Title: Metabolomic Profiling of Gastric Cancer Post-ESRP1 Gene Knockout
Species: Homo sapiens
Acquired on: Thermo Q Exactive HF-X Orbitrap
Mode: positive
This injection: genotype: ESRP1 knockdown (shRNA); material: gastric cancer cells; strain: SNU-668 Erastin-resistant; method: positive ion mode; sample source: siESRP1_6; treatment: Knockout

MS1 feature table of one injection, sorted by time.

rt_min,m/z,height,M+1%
6.82,740.5181,1.4e6,-
6.82,846.5383,1.2e6,-
6.82,214.8359,9.1e5,-
6.82,311.1823,7.9e5,-
6.83,80.9483,1.2e7,-
6.83,321.3146,7.0e6,19
6.83,808.5839,4.9e6,46
6.83,282.1899,2.2e6,-
6.83,925.6539,1.7e6,-
6.83,303.3043,1.3e6,-
6.83,617.5969,9.4e5,-
6.83,313.7900,9.1e5,-
6.83,283.8390,9.1e5,-
6.83,310.2069,8.9e5,-
6.83,398.2410,8.6e5,-
6.83,139.9879,8.4e5,-
6.83,153.1272,8.1e5,-
6.84,619.6126,4.5e6,52
6.84,805.5532,1.6e6,-
6.84,593.5962,1.1e6,-
6.84,282.2219,9.8e5,-
6.84,317.1930,8.0e5,-
6.85,432.2795,9.0e5,-
6.85,108.0811,7.7e5,-
6.85,239.8577,1.3e6,-
6.85,208.9182,9.8e5,-
6.86,435.3437,7.9e6,33
6.86,139.9146,3.2e6,-
6.86,804.5508,3.0e6,-
6.86,830.5660,2.4e6,75
6.86,114.8929,2.2e6,-
6.86,820.5225,1.3e6,-
6.86,447.3437,1.3e6,-
6.86,451.3176,1.3e6,-
6.86,241.8547,9.2e5,-
6.86,266.8765,8.3e5,-
6.86,388.2532,7.9e5,-
6.87,181.8992,1.5e6,-
6.87,455.1654,1.4e6,-
6.87,457.2758,1.3e6,-
